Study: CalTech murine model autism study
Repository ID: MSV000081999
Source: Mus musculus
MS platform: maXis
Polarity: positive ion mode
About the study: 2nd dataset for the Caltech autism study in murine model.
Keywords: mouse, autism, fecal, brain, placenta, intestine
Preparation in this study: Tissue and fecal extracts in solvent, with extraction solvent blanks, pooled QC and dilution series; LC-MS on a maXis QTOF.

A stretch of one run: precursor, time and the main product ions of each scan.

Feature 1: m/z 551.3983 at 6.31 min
| m/z | rel. int. |
|---|---|
| 167.025 | 5 |
| 197.117 | 9 |
| 206.122 | 13 |
| 243.144 | 4 |
| 257.321 | 4 |
| 337.207 | 28 |
| 337.271 | 5 |
| 338.209 | 8 |
| 355.214 | 4 |
| 374.257 | 100 |
| 374.759 | 46 |
| 375.263 | 23 |
| 551.405 | 18 |

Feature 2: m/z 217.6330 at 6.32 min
| m/z | rel. int. |
|---|---|
| 81.071 | 14 |
| 91.053 | 7 |
| 95.088 | 6 |
| 109.100 | 6 |
| 123.120 | 5 |
| 131.001 | 22 |
| 147.110 | 5 |
| 149.011 | 26 |
| 167.021 | 18 |
| 197.119 | 100 |
| 197.164 | 5 |
| 198.124 | 8 |
| 206.068 | 9 |
| 206.122 | 52 |
| 215.104 | 7 |

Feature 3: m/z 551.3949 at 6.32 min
| m/z | rel. int. |
|---|---|
| 86.975 | 5 |
| 113.140 | 6 |
| 149.011 | 5 |
| 167.016 | 5 |
| 177.026 | 5 |
| 178.167 | 4 |
| 184.069 | 8 |
| 197.118 | 14 |
| 206.124 | 16 |
| 243.143 | 11 |
| 263.232 | 8 |
| 319.193 | 6 |
| 337.164 | 7 |
| 337.204 | 27 |
| 338.211 | 17 |
| 369.337 | 5 |
| 371.710 | 5 |
| 373.164 | 4 |
| 374.036 | 4 |
| 374.209 | 6 |
| 374.257 | 100 |
| 374.757 | 35 |
| 375.266 | 13 |
| 376.716 | 5 |
| 385.204 | 4 |
| 407.232 | 5 |
| 538.989 | 5 |
| 551.396 | 20 |

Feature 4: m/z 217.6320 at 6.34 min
| m/z | rel. int. |
|---|---|
| 94.078 | 6 |
| 95.088 | 5 |
| 109.099 | 8 |
| 119.073 | 5 |
| 131.003 | 7 |
| 133.099 | 7 |
| 149.012 | 22 |
| 149.149 | 5 |
| 151.008 | 4 |
| 166.090 | 5 |
| 167.020 | 19 |
| 196.979 | 6 |
| 197.119 | 57 |
| 197.970 | 5 |
| 198.121 | 4 |
| 206.096 | 4 |
| 206.123 | 100 |
| 207.092 | 6 |
| 207.121 | 5 |
| 215.129 | 4 |

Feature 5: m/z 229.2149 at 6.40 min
| m/z | rel. int. |
|---|---|
| 97.108 | 13 |
| 117.083 | 10 |
| 121.100 | 10 |
| 123.086 | 7 |
| 125.097 | 8 |
| 135.118 | 8 |
| 139.108 | 5 |
| 144.947 | 9 |
| 147.980 | 9 |
| 159.015 | 13 |
| 180.015 | 13 |
| 185.152 | 8 |
| 186.950 | 10 |
| 189.034 | 5 |
| 191.174 | 10 |
| 205.009 | 9 |
| 207.102 | 9 |
| 209.114 | 4 |
| 209.192 | 7 |
| 211.984 | 9 |
| 229.212 | 100 |

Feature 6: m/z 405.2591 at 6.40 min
| m/z | rel. int. |
|---|---|
| 86.097 | 5 |
| 88.038 | 6 |
| 137.010 | 8 |
| 149.017 | 5 |
| 163.014 | 5 |
| 166.014 | 5 |
| 174.064 | 5 |
| 188.101 | 8 |
| 201.143 | 6 |
| 220.993 | 4 |
| 222.068 | 5 |
| 277.175 | 5 |
| 303.189 | 8 |
| 317.180 | 9 |
| 319.149 | 7 |
| 319.196 | 5 |
| 335.188 | 7 |
| 336.189 | 5 |
| 363.189 | 7 |
| 363.808 | 5 |
| 364.189 | 5 |
| 373.188 | 12 |
| 374.753 | 5 |
| 383.039 | 4 |
| 388.208 | 9 |
| 403.044 | 5 |
| 403.267 | 8 |
| 405.260 | 100 |

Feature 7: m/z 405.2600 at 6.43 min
| m/z | rel. int. |
|---|---|
| 123.114 | 9 |
| 123.958 | 10 |
| 131.081 | 9 |
| 137.135 | 8 |
| 149.012 | 9 |
| 167.024 | 9 |
| 173.081 | 8 |
| 184.065 | 8 |
| 187.144 | 8 |
| 210.105 | 11 |
| 210.125 | 11 |
| 238.140 | 9 |
| 245.236 | 14 |
| 248.968 | 9 |
| 261.067 | 12 |
| 280.132 | 7 |
| 317.169 | 8 |
| 318.682 | 7 |
| 335.192 | 9 |
| 337.196 | 14 |
| 354.768 | 8 |
| 361.889 | 8 |
| 362.730 | 11 |
| 373.195 | 8 |
| 374.261 | 10 |
| 394.761 | 7 |
| 403.232 | 16 |
| 405.260 | 100 |

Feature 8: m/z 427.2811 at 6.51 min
| m/z | rel. int. |
|---|---|
| 109.101 | 15 |
| 126.034 | 25 |
| 137.040 | 19 |
| 173.076 | 20 |
| 190.053 | 16 |
| 217.171 | 26 |
| 226.037 | 15 |
| 239.078 | 22 |
| 247.062 | 22 |
| 248.142 | 100 |
| 256.080 | 19 |
| 256.111 | 18 |
| 262.161 | 16 |
| 311.722 | 19 |
| 319.192 | 19 |
| 337.202 | 33 |
| 355.231 | 24 |
| 357.006 | 24 |
| 359.202 | 24 |
| 366.322 | 19 |
| 369.315 | 28 |
| 372.410 | 19 |
| 374.201 | 38 |
| 374.265 | 87 |
| 393.201 | 17 |
| 423.274 | 18 |
| 425.262 | 42 |
| 425.776 | 15 |

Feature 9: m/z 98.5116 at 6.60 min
| m/z | rel. int. |
|---|---|
| 87.003 | 100 |
| 96.009 | 60 |

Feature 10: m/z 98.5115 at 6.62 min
| m/z | rel. int. |
|---|---|
| 86.006 | 13 |
| 87.005 | 92 |
| 96.010 | 100 |

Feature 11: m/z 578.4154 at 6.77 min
| m/z | rel. int. |
|---|---|
| 104.104 | 24 |
| 184.071 | 74 |
| 231.093 | 8 |
| 269.076 | 10 |
| 281.132 | 7 |
| 299.188 | 9 |
| 331.226 | 7 |
| 339.218 | 8 |
| 342.382 | 8 |
| 383.706 | 8 |
| 389.192 | 8 |
| 395.353 | 15 |
| 404.809 | 7 |
| 408.778 | 19 |
| 410.301 | 8 |
| 411.258 | 7 |
| 441.142 | 10 |
| 450.793 | 7 |
| 460.279 | 7 |
| 461.660 | 7 |
| 467.214 | 7 |
| 478.330 | 14 |
| 562.408 | 9 |
| 575.321 | 9 |
| 575.374 | 10 |
| 575.408 | 10 |
| 576.312 | 18 |
| 578.422 | 100 |

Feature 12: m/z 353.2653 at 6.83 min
| m/z | rel. int. |
|---|---|
| 95.017 | 3 |
| 115.050 | 4 |
| 123.114 | 3 |
| 161.099 | 3 |
| 170.056 | 3 |
| 171.028 | 3 |
| 173.064 | 3 |
| 179.030 | 4 |
| 179.868 | 3 |
| 180.060 | 3 |
| 198.107 | 3 |
| 238.074 | 3 |
| 241.938 | 4 |
| 246.024 | 6 |
| 264.267 | 4 |
| 293.112 | 3 |
| 306.069 | 4 |
| 313.283 | 3 |
| 314.252 | 4 |
| 316.057 | 5 |
| 330.676 | 3 |
| 331.293 | 4 |
| 336.302 | 3 |
| 343.745 | 4 |
| 351.202 | 14 |
| 351.229 | 16 |
| 351.257 | 9 |
| 353.267 | 100 |

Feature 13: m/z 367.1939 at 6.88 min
| m/z | rel. int. |
|---|---|
| 122.101 | 5 |
| 159.112 | 5 |
| 164.051 | 3 |
| 164.073 | 6 |
| 171.036 | 3 |
| 184.070 | 4 |
| 189.016 | 3 |
| 191.058 | 4 |
| 209.046 | 5 |
| 210.051 | 4 |
| 219.074 | 3 |
| 221.077 | 5 |
| 223.110 | 3 |
| 251.096 | 5 |
| 273.187 | 5 |
| 290.178 | 3 |
| 295.136 | 8 |
| 297.230 | 3 |
| 307.164 | 4 |
| 311.238 | 6 |
| 314.150 | 3 |
| 324.208 | 4 |
| 325.137 | 3 |
| 329.237 | 4 |
| 345.186 | 4 |
| 365.099 | 5 |
| 365.133 | 10 |
| 367.191 | 100 |

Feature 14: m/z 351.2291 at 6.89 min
| m/z | rel. int. |
|---|---|
| 95.084 | 5 |
| 105.044 | 5 |
| 107.087 | 5 |
| 129.067 | 5 |
| 137.042 | 5 |
| 144.064 | 5 |
| 164.059 | 5 |
| 184.070 | 5 |
| 196.052 | 4 |
| 201.172 | 4 |
| 215.058 | 5 |
| 223.097 | 5 |
| 224.075 | 4 |
| 239.077 | 6 |
| 245.106 | 4 |
| 245.151 | 5 |
| 246.055 | 4 |
| 252.094 | 7 |
| 264.265 | 4 |
| 279.138 | 5 |
| 295.191 | 4 |
| 306.914 | 4 |
| 316.110 | 5 |
| 321.228 | 7 |
| 334.088 | 7 |
| 349.241 | 10 |
| 349.381 | 7 |
| 351.229 | 100 |

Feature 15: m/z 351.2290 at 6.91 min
| m/z | rel. int. |
|---|---|
| 91.053 | 5 |
| 117.077 | 3 |
| 121.104 | 5 |
| 136.980 | 4 |
| 139.165 | 3 |
| 182.041 | 3 |
| 184.077 | 3 |
| 188.067 | 4 |
| 190.113 | 3 |
| 219.052 | 5 |
| 235.152 | 4 |
| 239.076 | 4 |
| 240.032 | 3 |
| 242.117 | 4 |
| 270.967 | 4 |
| 287.169 | 4 |
| 294.186 | 4 |
| 322.174 | 3 |
| 323.233 | 4 |
| 328.219 | 3 |
| 329.190 | 3 |
| 331.208 | 4 |
| 331.299 | 3 |
| 332.217 | 4 |
| 348.032 | 4 |
| 349.191 | 5 |
| 349.237 | 4 |
| 351.229 | 100 |

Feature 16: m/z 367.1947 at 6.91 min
| m/z | rel. int. |
|---|---|
| 133.101 | 6 |
| 143.079 | 8 |
| 149.129 | 9 |
| 152.096 | 9 |
| 157.044 | 7 |
| 163.042 | 7 |
| 169.017 | 6 |
| 174.073 | 8 |
| 176.031 | 8 |
| 177.122 | 8 |
| 205.024 | 9 |
| 211.069 | 7 |
| 216.088 | 7 |
| 225.128 | 7 |
| 227.056 | 7 |
| 228.071 | 7 |
| 237.022 | 6 |
| 241.054 | 10 |
| 271.097 | 9 |
| 273.137 | 12 |
| 282.272 | 5 |
| 283.139 | 11 |
| 304.117 | 8 |
| 313.201 | 6 |
| 365.140 | 17 |
| 365.176 | 6 |
| 365.259 | 6 |
| 367.196 | 100 |

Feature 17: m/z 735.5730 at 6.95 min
| m/z | rel. int. |
|---|---|
| 184.073 | 60 |
| 185.076 | 4 |
| 376.276 | 5 |
| 379.281 | 100 |
| 380.288 | 15 |
| 732.556 | 13 |
| 733.559 | 7 |
| 735.576 | 5 |

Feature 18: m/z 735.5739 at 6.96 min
| m/z | rel. int. |
|---|---|
| 184.073 | 93 |
| 185.079 | 6 |
| 379.281 | 100 |
| 380.282 | 19 |
| 381.283 | 4 |
| 732.549 | 15 |
| 733.558 | 8 |
| 735.573 | 6 |

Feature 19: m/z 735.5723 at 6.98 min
| m/z | rel. int. |
|---|---|
| 184.073 | 100 |
| 379.281 | 61 |
| 380.286 | 17 |
| 732.555 | 19 |
| 733.560 | 8 |
| 735.583 | 9 |

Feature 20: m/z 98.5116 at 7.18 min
| m/z | rel. int. |
|---|---|
| 78.004 | 18 |
| 87.004 | 100 |
| 90.942 | 11 |
| 96.009 | 35 |

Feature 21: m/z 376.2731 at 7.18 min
| m/z | rel. int. |
|---|---|
| 107.088 | 16 |
| 109.097 | 13 |
| 112.032 | 33 |
| 130.998 | 14 |
| 135.115 | 34 |
| 140.996 | 14 |
| 143.139 | 16 |
| 175.023 | 20 |
| 219.093 | 18 |
| 235.123 | 13 |
| 244.152 | 28 |
| 256.052 | 15 |
| 314.041 | 15 |
| 321.217 | 22 |
| 332.087 | 19 |
| 332.279 | 16 |
| 334.173 | 31 |
| 335.170 | 28 |
| 336.170 | 15 |
| 339.215 | 49 |
| 339.289 | 21 |
| 340.224 | 19 |
| 351.046 | 16 |
| 353.174 | 13 |
| 357.231 | 18 |
| 358.235 | 45 |
| 374.109 | 13 |
| 376.275 | 100 |

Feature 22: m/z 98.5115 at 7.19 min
| m/z | rel. int. |
|---|---|
| 87.008 | 100 |
| 95.026 | 42 |
| 96.008 | 43 |

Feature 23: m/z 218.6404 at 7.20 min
| m/z | rel. int. |
|---|---|
| 83.048 | 9 |
| 83.077 | 9 |
| 107.066 | 5 |
| 109.102 | 7 |
| 121.102 | 10 |
| 131.001 | 33 |
| 135.112 | 12 |
| 139.110 | 7 |
| 147.122 | 10 |
| 149.011 | 28 |
| 150.949 | 10 |
| 153.125 | 6 |
| 162.093 | 16 |
| 163.153 | 10 |
| 179.183 | 8 |
| 185.030 | 14 |
| 198.116 | 13 |
| 207.133 | 100 |
| 208.127 | 9 |
| 217.112 | 18 |

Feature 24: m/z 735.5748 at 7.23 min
| m/z | rel. int. |
|---|---|
| 125.001 | 4 |
| 184.073 | 100 |
| 185.078 | 7 |
| 379.282 | 82 |
| 380.282 | 18 |
| 732.558 | 24 |
| 733.557 | 16 |
| 735.573 | 7 |

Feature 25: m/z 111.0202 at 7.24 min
| m/z | rel. int. |
|---|---|
| 78.995 | 14 |
| 87.005 | 97 |
| 88.003 | 54 |
| 93.032 | 20 |
| 96.009 | 23 |
| 97.009 | 23 |
| 99.013 | 100 |
| 99.072 | 27 |
| 100.011 | 50 |
| 106.012 | 27 |
| 107.023 | 18 |
| 108.958 | 14 |

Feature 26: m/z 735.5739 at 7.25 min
| m/z | rel. int. |
|---|---|
| 125.000 | 4 |
| 184.073 | 100 |
| 185.077 | 6 |
| 379.279 | 84 |
| 380.281 | 18 |
| 732.554 | 43 |
| 733.556 | 22 |
| 735.577 | 11 |

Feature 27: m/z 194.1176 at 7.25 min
| m/z | rel. int. |
|---|---|
| 83.086 | 9 |
| 109.099 | 7 |
| 135.043 | 13 |
| 136.051 | 7 |
| 172.979 | 8 |
| 174.091 | 12 |
| 181.109 | 11 |
| 194.120 | 100 |

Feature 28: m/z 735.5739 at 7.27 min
| m/z | rel. int. |
|---|---|
| 184.073 | 100 |
| 185.074 | 6 |
| 379.281 | 55 |
| 380.284 | 17 |
| 381.287 | 5 |
| 732.550 | 21 |
| 733.558 | 9 |
| 735.564 | 8 |

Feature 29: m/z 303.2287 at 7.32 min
| m/z | rel. int. |
|---|---|
| 80.947 | 10 |
| 117.072 | 8 |
| 146.103 | 6 |
| 180.982 | 7 |
| 195.126 | 7 |
| 206.108 | 13 |
| 211.115 | 7 |
| 213.024 | 7 |
| 217.156 | 7 |
| 240.099 | 9 |
| 240.261 | 8 |
| 274.858 | 6 |
| 282.171 | 7 |
| 291.689 | 10 |
| 301.115 | 6 |
| 301.139 | 8 |
| 301.272 | 4 |
| 303.226 | 100 |

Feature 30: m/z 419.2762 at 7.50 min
| m/z | rel. int. |
|---|---|
| 94.102 | 6 |
| 95.085 | 8 |
| 117.066 | 7 |
| 133.977 | 9 |
| 152.105 | 7 |
| 171.136 | 100 |
| 172.143 | 6 |
| 183.025 | 6 |
| 202.991 | 6 |
| 229.191 | 6 |
| 236.045 | 11 |
| 247.245 | 6 |
| 251.072 | 8 |
| 256.003 | 11 |
| 326.091 | 6 |
| 337.197 | 8 |
| 345.207 | 7 |
| 347.020 | 10 |
| 352.180 | 4 |
| 353.160 | 6 |
| 355.210 | 7 |
| 362.172 | 7 |
| 378.103 | 9 |
| 388.715 | 6 |
| 390.236 | 8 |
| 391.242 | 7 |
| 403.306 | 12 |
| 417.137 | 7 |

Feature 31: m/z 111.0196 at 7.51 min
| m/z | rel. int. |
|---|---|
| 87.004 | 86 |
| 88.006 | 49 |
| 88.025 | 17 |
| 96.008 | 69 |
| 97.009 | 75 |
| 98.962 | 10 |
| 99.012 | 100 |
| 99.113 | 14 |
| 100.006 | 25 |
| 106.012 | 19 |
| 107.009 | 22 |
| 108.011 | 15 |
| 109.019 | 27 |

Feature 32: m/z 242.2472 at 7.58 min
| m/z | rel. int. |
|---|---|
| 104.060 | 5 |
| 126.950 | 4 |
| 175.039 | 5 |
| 213.031 | 10 |
| 215.019 | 6 |
| 242.247 | 100 |

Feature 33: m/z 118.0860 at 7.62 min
| m/z | rel. int. |
|---|---|
| 116.970 | 15 |
| 117.975 | 14 |
| 118.086 | 100 |
| 118.526 | 11 |

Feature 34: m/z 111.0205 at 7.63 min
| m/z | rel. int. |
|---|---|
| 79.023 | 18 |
| 84.056 | 9 |
| 87.005 | 100 |
| 90.010 | 14 |
| 93.004 | 16 |
| 97.010 | 63 |
| 99.013 | 30 |
| 100.923 | 11 |
| 106.016 | 54 |

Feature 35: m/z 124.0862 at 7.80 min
| m/z | rel. int. |
|---|---|
| 113.954 | 5 |
| 124.088 | 100 |

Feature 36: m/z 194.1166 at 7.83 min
| m/z | rel. int. |
|---|---|
| 135.041 | 13 |
| 135.927 | 6 |
| 151.099 | 13 |
| 153.947 | 6 |
| 154.999 | 6 |
| 170.998 | 5 |
| 172.979 | 6 |
| 178.083 | 3 |
| 186.043 | 7 |
| 194.115 | 100 |

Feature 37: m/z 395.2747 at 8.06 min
| m/z | rel. int. |
|---|---|
| 154.978 | 13 |
| 175.025 | 7 |
| 184.074 | 7 |
| 196.057 | 7 |
| 241.002 | 9 |
| 251.177 | 11 |
| 264.229 | 12 |
| 264.261 | 16 |
| 269.075 | 10 |
| 270.134 | 7 |
| 280.089 | 11 |
| 296.776 | 14 |
| 306.125 | 9 |
| 311.118 | 8 |
| 335.156 | 10 |
| 337.156 | 8 |
| 347.182 | 10 |
| 348.064 | 7 |
| 349.186 | 13 |
| 354.292 | 6 |
| 355.190 | 4 |
| 365.229 | 6 |
| 376.125 | 7 |
| 393.168 | 7 |
| 393.203 | 6 |
| 393.312 | 6 |
| 395.273 | 100 |

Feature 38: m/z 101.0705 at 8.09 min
| m/z | rel. int. |
|---|---|
| 99.530 | 10 |
| 101.071 | 100 |

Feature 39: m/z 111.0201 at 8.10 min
| m/z | rel. int. |
|---|---|
| 77.997 | 15 |
| 87.005 | 93 |
| 88.004 | 43 |
| 88.021 | 20 |
| 92.049 | 17 |
| 97.008 | 100 |
| 100.016 | 43 |
| 107.029 | 17 |
| 109.018 | 14 |

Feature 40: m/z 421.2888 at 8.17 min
| m/z | rel. int. |
|---|---|
| 116.989 | 6 |
| 125.000 | 4 |
| 131.002 | 4 |
| 180.096 | 5 |
| 188.920 | 5 |
| 191.037 | 5 |
| 194.976 | 7 |
| 198.937 | 5 |
| 206.798 | 5 |
| 211.025 | 5 |
| 213.027 | 6 |
| 256.946 | 5 |
| 265.236 | 5 |
| 313.332 | 5 |
| 315.181 | 7 |
| 321.218 | 5 |
| 322.136 | 4 |
| 325.374 | 6 |
| 335.008 | 4 |
| 335.157 | 5 |
| 337.184 | 8 |
| 339.220 | 13 |
| 340.172 | 6 |
| 353.143 | 5 |
| 358.185 | 4 |
| 368.192 | 5 |
| 389.754 | 6 |
| 421.291 | 100 |

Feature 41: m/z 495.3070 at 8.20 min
| m/z | rel. int. |
|---|---|
| 137.133 | 4 |
| 181.002 | 4 |
| 184.068 | 6 |
| 185.036 | 5 |
| 190.963 | 5 |
| 225.019 | 12 |
| 229.954 | 11 |
| 266.114 | 6 |
| 298.992 | 5 |
| 337.200 | 6 |
| 352.984 | 12 |
| 373.798 | 7 |
| 414.346 | 6 |
| 421.135 | 4 |
| 421.290 | 8 |
| 456.218 | 9 |
| 461.350 | 7 |
| 493.239 | 7 |
| 495.300 | 100 |

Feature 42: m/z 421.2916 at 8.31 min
| m/z | rel. int. |
|---|---|
| 155.016 | 9 |
| 163.009 | 12 |
| 165.001 | 13 |
| 168.997 | 16 |
| 183.046 | 15 |
| 184.076 | 14 |
| 185.029 | 11 |
| 189.123 | 11 |
| 233.227 | 11 |
| 278.124 | 18 |
| 284.943 | 8 |
| 335.164 | 9 |
| 337.194 | 6 |
| 339.224 | 5 |
| 341.190 | 6 |
| 353.251 | 11 |
| 354.227 | 6 |
| 377.981 | 9 |
| 397.199 | 9 |
| 399.172 | 7 |
| 399.764 | 11 |
| 400.271 | 6 |
| 401.342 | 6 |
| 416.247 | 8 |
| 421.291 | 100 |

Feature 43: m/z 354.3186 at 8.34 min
| m/z | rel. int. |
|---|---|
| 75.027 | 23 |
| 77.006 | 17 |
| 83.084 | 10 |
| 99.056 | 12 |
| 108.056 | 9 |
| 117.071 | 27 |
| 128.080 | 8 |
| 131.090 | 10 |
| 133.092 | 9 |
| 135.110 | 10 |
| 147.081 | 13 |
| 148.090 | 12 |
| 156.081 | 12 |
| 174.130 | 9 |
| 175.061 | 19 |
| 180.039 | 12 |
| 181.197 | 12 |
| 193.148 | 10 |
| 197.042 | 9 |
| 265.280 | 12 |
| 271.113 | 15 |
| 313.291 | 15 |
| 313.323 | 13 |
| 331.297 | 23 |
| 332.288 | 9 |
| 352.261 | 12 |
| 352.300 | 14 |
| 354.318 | 100 |

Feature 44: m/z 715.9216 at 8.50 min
| m/z | rel. int. |
|---|---|
| 126.058 | 11 |
| 132.092 | 9 |
| 138.054 | 12 |
| 150.904 | 9 |
| 181.055 | 8 |
| 184.073 | 100 |
| 186.074 | 27 |
| 204.087 | 90 |
| 253.071 | 8 |
| 264.269 | 35 |
| 264.319 | 8 |
| 265.274 | 16 |
| 267.225 | 8 |
| 282.288 | 13 |
| 289.194 | 9 |
| 293.135 | 9 |
| 294.942 | 9 |
| 398.785 | 13 |
| 407.171 | 11 |
| 501.830 | 8 |
| 520.511 | 34 |
| 521.508 | 17 |
| 538.530 | 8 |
| 577.531 | 20 |
| 578.523 | 18 |
| 593.537 | 9 |
| 616.455 | 9 |
| 700.233 | 9 |

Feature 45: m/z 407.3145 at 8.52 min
| m/z | rel. int. |
|---|---|
| 86.096 | 6 |
| 119.087 | 11 |
| 124.037 | 12 |
| 125.132 | 6 |
| 125.979 | 6 |
| 139.109 | 9 |
| 152.998 | 8 |
| 159.050 | 17 |
| 169.011 | 9 |
| 174.945 | 6 |
| 184.073 | 10 |
| 184.984 | 6 |
| 219.033 | 8 |
| 268.258 | 12 |
| 282.161 | 13 |
| 295.191 | 19 |
| 299.184 | 9 |
| 339.175 | 8 |
| 343.187 | 10 |
| 352.185 | 9 |
| 404.231 | 12 |
| 405.335 | 15 |
| 407.318 | 100 |

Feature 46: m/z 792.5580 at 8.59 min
| m/z | rel. int. |
|---|---|
| 184.073 | 94 |
| 185.076 | 11 |
| 186.077 | 4 |
| 265.253 | 7 |
| 267.267 | 8 |
| 339.285 | 4 |
| 341.304 | 8 |
| 352.288 | 7 |
| 603.545 | 4 |
| 604.526 | 5 |
| 605.551 | 100 |
| 606.558 | 37 |
| 607.556 | 14 |
| 651.532 | 7 |
| 653.554 | 4 |
| 788.608 | 10 |
| 789.611 | 15 |
| 790.563 | 27 |

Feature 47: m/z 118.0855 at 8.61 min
| m/z | rel. int. |
|---|---|
| 103.943 | 9 |
| 118.086 | 100 |

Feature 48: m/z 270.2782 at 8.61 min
| m/z | rel. int. |
|---|---|
| 123.116 | 90 |
| 155.093 | 53 |
| 184.206 | 97 |
| 204.878 | 70 |
| 211.086 | 83 |
| 222.898 | 63 |
| 225.131 | 100 |
| 230.143 | 80 |
| 243.121 | 83 |

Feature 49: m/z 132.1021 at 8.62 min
| m/z | rel. int. |
|---|---|
| 86.097 | 87 |
| 97.011 | 50 |
| 98.007 | 39 |
| 106.015 | 80 |
| 111.018 | 39 |
| 111.999 | 46 |
| 112.018 | 26 |
| 113.965 | 22 |
| 120.028 | 63 |
| 121.966 | 24 |
| 132.104 | 100 |

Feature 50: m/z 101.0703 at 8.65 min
| m/z | rel. int. |
|---|---|
| 97.026 | 27 |
| 101.071 | 100 |

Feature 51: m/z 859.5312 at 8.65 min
| m/z | rel. int. |
|---|---|
| 109.102 | 16 |
| 123.116 | 14 |
| 146.982 | 11 |
| 184.072 | 100 |
| 207.999 | 37 |
| 221.065 | 12 |
| 264.247 | 11 |
| 283.019 | 76 |
| 283.995 | 11 |
| 305.984 | 11 |
| 313.274 | 15 |
| 578.525 | 12 |
| 597.500 | 17 |
| 599.503 | 76 |
| 600.507 | 16 |
| 601.520 | 88 |
| 602.525 | 17 |
| 603.433 | 12 |
| 603.529 | 50 |
| 604.533 | 23 |
| 605.558 | 14 |
| 803.006 | 11 |
| 856.456 | 16 |
| 856.570 | 13 |
| 857.516 | 13 |
| 857.579 | 15 |
| 857.680 | 11 |
| 859.542 | 34 |
